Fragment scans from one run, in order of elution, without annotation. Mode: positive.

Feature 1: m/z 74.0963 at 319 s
74.0964 (100)

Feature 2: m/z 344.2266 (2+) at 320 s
69.0335 (6), 89.0597 (100), 129.0546 (6), 133.0859 (38), 135.0804 (17), 177.1122 (5)

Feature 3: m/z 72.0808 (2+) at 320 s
55.0545 (3), 57.0576 (1), 72.0808 (100)

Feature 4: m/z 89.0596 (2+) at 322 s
52.2269 (2), 67.7747 (2), 71.0685 (11), 72.0444 (47), 72.0808 (32), 82.1845 (2), 89.0597 (100), 99.6451 (3), 109.2632 (2)

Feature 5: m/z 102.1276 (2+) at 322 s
56.0498 (1), 57.0701 (8), 58.0653 (4), 72.0808 (2), 74.0236 (5), 74.0600 (3), 74.0964 (10), 84.0444 (2), 102.1277 (100)

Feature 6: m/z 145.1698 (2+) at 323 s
58.0654 (54), 62.9292 (15), 72.0808 (6), 86.0600 (4), 100.1120 (87), 121.9661 (100), 145.1699 (17)

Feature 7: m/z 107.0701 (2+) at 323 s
63.0443 (15), 66.0340 (13), 79.0544 (4), 89.0596 (100), 91.0543 (19), 105.0702 (4), 119.0607 (5)

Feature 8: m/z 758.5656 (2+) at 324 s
86.0963 (12), 124.9998 (5), 184.0732 (100)

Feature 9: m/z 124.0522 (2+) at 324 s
79.0371 (8), 80.0494 (32), 81.0528 (100), 96.0444 (7), 97.0477 (20), 107.0320 (10)

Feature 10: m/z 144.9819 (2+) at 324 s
58.0654 (48), 62.9292 (13), 72.0808 (6), 86.0600 (4), 100.1120 (83), 103.9554 (4), 121.9661 (100)

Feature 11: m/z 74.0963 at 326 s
74.0964 (100)

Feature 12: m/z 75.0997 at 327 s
75.0998 (100)

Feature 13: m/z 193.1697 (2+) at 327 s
108.0807 (5), 122.0964 (8), 148.1121 (9), 150.1278 (96), 152.1434 (100), 193.1700 (36)

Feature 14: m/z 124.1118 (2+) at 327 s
79.0371 (8), 79.0542 (7), 80.0494 (35), 81.0528 (100), 81.0699 (13), 83.0603 (7), 96.0443 (7), 96.0807 (7), 97.0478 (21), 107.0321 (10), 124.1121 (70)

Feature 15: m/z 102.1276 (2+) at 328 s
56.0498 (1), 57.0702 (8), 58.0654 (4), 72.0808 (2), 74.0237 (4), 74.0600 (2), 74.0964 (11), 84.0443 (1), 102.1277 (100)

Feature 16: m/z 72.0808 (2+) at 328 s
55.0545 (2), 72.0808 (100)

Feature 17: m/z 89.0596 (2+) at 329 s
51.1248 (2), 51.2506 (2), 51.4382 (2), 52.0461 (2), 55.0545 (5), 59.0061 (2), 59.0936 (2), 60.5135 (2), 60.7600 (2), 71.0685 (12), 72.0445 (36), 72.0808 (39), 84.7652 (3), 86.7769 (3), 89.0597 (100), 93.8877 (2), 95.1402 (2), 102.1714 (3), 105.1951 (2), 109.3667 (3)

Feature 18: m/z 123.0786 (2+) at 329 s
78.0338 (8), 80.0495 (100), 96.0443 (21), 106.0288 (9)

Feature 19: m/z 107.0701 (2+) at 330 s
63.0442 (13), 66.0340 (18), 89.0597 (100), 91.0542 (16), 105.0700 (6)

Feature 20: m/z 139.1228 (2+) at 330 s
68.0496 (1), 68.9972 (1), 70.0652 (5), 79.0541 (1), 81.0699 (2), 82.0650 (1), 84.0807 (3), 94.0651 (3), 96.0807 (12), 97.0760 (19), 98.0474 (1), 98.0964 (15), 110.0838 (2), 111.0916 (16), 122.0964 (8), 124.0996 (3), 139.1230 (100)

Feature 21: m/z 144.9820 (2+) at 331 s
58.0654 (30), 62.9292 (15), 100.1120 (55), 103.9555 (4), 121.9661 (100)

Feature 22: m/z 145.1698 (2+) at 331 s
58.0654 (34), 62.9292 (15), 72.0808 (4), 100.1120 (58), 103.9555 (4), 121.9661 (100), 145.1700 (10)

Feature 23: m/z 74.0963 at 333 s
74.0964 (100)

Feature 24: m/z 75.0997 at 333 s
75.0553 (1), 75.0998 (100)

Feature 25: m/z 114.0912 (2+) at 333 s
55.0545 (1), 58.0654 (1), 67.0543 (1), 68.0496 (1), 69.0699 (4), 70.0652 (4), 72.0808 (5), 79.0542 (5), 86.0600 (1), 86.0964 (1), 96.0807 (5), 97.0648 (2), 97.0841 (1), 114.0913 (100)

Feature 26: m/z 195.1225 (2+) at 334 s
70.0652 (6), 72.0808 (12), 89.0597 (100), 98.0964 (12), 107.0702 (4), 110.0964 (10), 124.1121 (18), 133.0859 (13), 138.1278 (20), 150.1278 (20), 152.1434 (18), 178.1589 (5)

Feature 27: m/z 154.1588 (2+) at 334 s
58.0654 (18), 72.0808 (51), 109.1012 (2), 112.1121 (23), 125.1199 (2), 154.1590 (100)

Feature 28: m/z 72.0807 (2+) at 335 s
55.0419 (1), 55.0545 (2), 57.0576 (1), 72.0808 (100)

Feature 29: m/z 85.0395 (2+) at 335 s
58.0654 (2), 68.0496 (2), 85.0396 (100)

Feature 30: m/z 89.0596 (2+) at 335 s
50.1061 (3), 54.0423 (2), 61.8432 (3), 69.5006 (3), 70.5830 (3), 71.0685 (14), 72.0444 (42), 72.0808 (34), 72.6337 (3), 81.5120 (3), 86.6419 (3), 89.0597 (100), 91.6556 (3)

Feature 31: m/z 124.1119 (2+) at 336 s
55.0545 (3), 56.0497 (3), 68.0496 (4), 79.0371 (3), 79.0542 (8), 80.0494 (13), 81.0528 (39), 81.0699 (17), 82.0525 (4), 82.0651 (4), 83.0239 (3), 83.0559 (8), 83.0603 (17), 94.0651 (5), 95.0729 (5), 96.0443 (3), 96.0807 (10), 97.0477 (9), 107.0320 (3), 122.0964 (3), 124.1120 (100)

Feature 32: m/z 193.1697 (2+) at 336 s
108.0808 (6), 122.0964 (8), 148.1121 (8), 150.1278 (97), 152.1434 (100), 193.1700 (34)

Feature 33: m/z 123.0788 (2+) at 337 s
78.0338 (7), 80.0495 (100), 82.0525 (42), 96.0444 (23), 106.0287 (8)

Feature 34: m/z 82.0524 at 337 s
54.0341 (34), 55.0375 (39), 55.0545 (33), 67.0298 (18), 82.0525 (100)

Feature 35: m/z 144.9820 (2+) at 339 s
58.0654 (23), 62.9292 (14), 100.1120 (38), 103.9555 (5), 121.9661 (100)

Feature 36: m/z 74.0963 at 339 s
74.0964 (100)

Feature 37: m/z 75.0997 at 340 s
58.0290 (1), 75.0998 (100)

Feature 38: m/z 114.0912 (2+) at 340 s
55.0545 (1), 58.0654 (1), 68.0495 (1), 69.0699 (4), 70.0652 (5), 71.0492 (1), 71.0685 (1), 72.0808 (9), 79.0542 (5), 86.0600 (2), 86.0964 (2), 96.0807 (4), 97.0648 (2), 97.0842 (1), 114.0913 (100)

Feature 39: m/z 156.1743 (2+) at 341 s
58.0654 (100), 83.0491 (9)

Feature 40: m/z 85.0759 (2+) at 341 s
58.0654 (11), 68.0496 (18), 85.0760 (100)

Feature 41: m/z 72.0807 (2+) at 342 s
55.0546 (2), 57.0576 (1), 72.0808 (100)

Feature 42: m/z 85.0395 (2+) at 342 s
58.0654 (1), 68.0496 (1), 85.0396 (100)

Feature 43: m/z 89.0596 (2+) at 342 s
51.2807 (4), 56.5639 (3), 57.3393 (4), 57.3828 (4), 58.1351 (4), 58.2451 (4), 63.4866 (5), 63.6177 (5), 71.0685 (22), 72.0445 (34), 72.0808 (23), 72.4535 (4), 86.7315 (4), 89.0597 (100), 91.6214 (5)

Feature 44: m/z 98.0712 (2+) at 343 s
54.0342 (19), 55.0545 (10), 56.0498 (51), 57.0450 (24), 68.0496 (7), 69.0574 (12), 70.0652 (96), 71.0856 (4), 79.0542 (13), 81.0447 (64), 81.0699 (24), 98.0713 (100)

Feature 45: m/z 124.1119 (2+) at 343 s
73.8374 (5), 79.0541 (11), 80.0495 (5), 81.0528 (26), 81.0699 (19), 82.0525 (15), 83.0239 (14), 83.0560 (20), 83.0604 (47), 95.0730 (10), 96.0807 (13), 124.1120 (100)

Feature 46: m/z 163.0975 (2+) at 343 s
54.0342 (100), 55.0546 (14), 57.0702 (42), 81.0447 (70), 89.0597 (39), 101.0962 (8), 107.0703 (8), 122.0712 (57), 163.0977 (30)

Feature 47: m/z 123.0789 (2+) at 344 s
78.0338 (8), 80.0494 (76), 82.0525 (100), 96.0443 (16), 106.0287 (7), 123.0786 (5)

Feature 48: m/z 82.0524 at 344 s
54.0341 (21), 55.0374 (70), 56.0483 (11), 62.9984 (13), 82.0525 (100)

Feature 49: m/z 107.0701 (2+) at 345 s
66.0340 (100), 80.0494 (7), 89.0597 (41), 91.0542 (7)

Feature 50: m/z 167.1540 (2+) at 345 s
70.0652 (5), 72.0808 (7), 96.0807 (17), 98.0964 (4), 122.0964 (22), 124.1121 (13), 125.0822 (100), 150.1277 (23), 167.1542 (72)

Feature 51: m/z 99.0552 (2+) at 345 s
54.0341 (4), 55.0375 (2), 55.0546 (8), 56.0498 (14), 57.0450 (29), 57.0531 (6), 58.0290 (36), 58.0528 (4), 58.0654 (9), 70.0607 (2), 70.0652 (12), 71.0604 (9), 71.0685 (20), 72.0444 (26), 80.0575 (3), 81.0698 (5), 82.0417 (1), 82.0481 (11), 82.0651 (17), 82.0732 (8), 99.0553 (100)

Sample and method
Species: Mus musculus
Mass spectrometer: Thermo Exactive Plus Orbitrap
Method: HILIC, positive mode
Material: bone marrow-derived macrophages
Genotype: wild type
Treatment: cystine starvation
Time: 9 h
This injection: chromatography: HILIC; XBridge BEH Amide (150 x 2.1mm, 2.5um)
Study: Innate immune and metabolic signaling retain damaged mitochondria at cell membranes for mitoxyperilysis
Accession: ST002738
